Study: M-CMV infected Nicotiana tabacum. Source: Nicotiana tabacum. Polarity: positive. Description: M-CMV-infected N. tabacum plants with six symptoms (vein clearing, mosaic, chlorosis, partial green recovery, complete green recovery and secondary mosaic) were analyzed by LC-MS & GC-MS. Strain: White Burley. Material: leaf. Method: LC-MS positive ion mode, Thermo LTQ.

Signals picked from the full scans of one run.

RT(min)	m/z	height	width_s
3.81	226.2	2.1e4	4
3.81	425.5	1.7e4	6
3.81	490.8	1.7e4	6
3.81	540.5	1.7e4	13
3.81	190.0	6.6e4	2
3.81	195.1	6.5e4	17
3.81	321.3	5.3e4	2
3.81	288.2	2.4e4	10
3.81	475.8	1.9e4	4
3.82	173.1	3.6e4	3
3.82	423.5	1.8e4	3
3.82	456.5	1.7e4	6
3.83	299.0	8.0e4	2
3.83	172.1	7.2e4	2
3.83	168.0	6.8e4	3
3.83	926.3	6.0e4	2
3.83	300.1	3.3e4	2
3.83	539.3	3.0e4	3
3.83	298.1	2.5e4	3
3.83	246.1	2.3e4	3
3.83	283.3	2.3e4	3
3.83	457.6	2.1e4	4
3.84	149.1	5.4e4	3
3.84	371.1	5.0e4	2
3.84	166.2	4.8e4	3
3.84	384.4	1.9e4	5
3.84	503.4	1.6e4	9
3.84	519.2	2.6e4	2
3.84	251.2	2.1e4	3
3.84	637.4	1.8e4	3
3.84	450.4	1.8e4	3
3.84	315.4	1.6e4	8
3.85	179.4	4.2e4	3
3.85	258.1	3.6e4	3
3.85	489.6	2.6e4	5
3.85	345.3	2.3e4	2
3.85	687.2	2.3e4	3
3.85	544.4	2.3e4	3
3.85	704.0	2.2e4	3
3.86	377.2	5.8e4	2
3.86	376.2	4.9e4	2
3.86	256.2	4.9e4	2
3.86	383.3	4.1e4	2
3.86	314.3	3.4e4	2
3.86	442.3	2.7e4	5
3.86	361.4	2.5e4	3
3.86	544.9	2.2e4	4
3.86	346.3	2.2e4	2
3.86	471.4	2.0e4	13
3.86	382.4	1.9e4	3
3.86	360.3	1.9e4	3
3.86	538.3	1.7e4	3
3.86	319.1	9.0e4	2
3.86	218.0	3.9e4	6
3.86	303.5	3.0e4	6
3.86	259.2	2.7e4	2
3.86	465.4	2.1e4	16
3.87	388.2	5.1e4	2
3.87	393.3	4.7e4	2
3.87	463.5	3.5e4	7
3.87	525.4	2.7e4	2
3.87	366.3	2.1e4	4
3.87	370.6	1.8e4	3
3.88	520.1	5.6e4	3
3.88	186.1	4.1e4	34
3.88	666.1	3.8e4	3
3.88	445.3	3.1e4	3
3.88	537.2	2.0e4	3
3.88	671.6	1.7e4	5
3.89	821.2	9.1e4	2
3.89	837.7	4.8e4	3
3.89	843.5	4.4e4	2
3.89	397.4	2.3e4	2
3.89	522.2	1.8e4	3
3.89	732.5	1.7e4	1
3.89	823.3	7.8e4	3
3.89	336.2	3.2e4	2
3.89	313.3	3.1e4	3
3.89	554.1	2.5e4	6
3.90	472.7	8.7e4	2
3.90	389.3	5.1e4	2
3.90	390.5	3.2e4	4
3.90	510.2	3.0e4	3
3.90	845.6	2.6e4	3
3.90	934.7	2.3e4	2
3.90	956.5	1.9e4	4
3.91	620.0	3.2e4	2
3.91	501.3	3.1e4	3
3.91	305.2	3.0e4	25
3.91	851.3	1.9e4	2
3.91	502.3	1.8e4	3
3.91	539.1	1.6e4	3
3.91	286.3	3.0e4	2
3.91	756.6	2.3e4	5
3.91	323.2	2.3e4	2
3.91	767.0	2.3e4	2
3.91	447.5	2.2e4	8
3.91	609.3	2.0e4	2
3.91	469.8	1.9e4	3
3.91	625.6	1.8e4	4
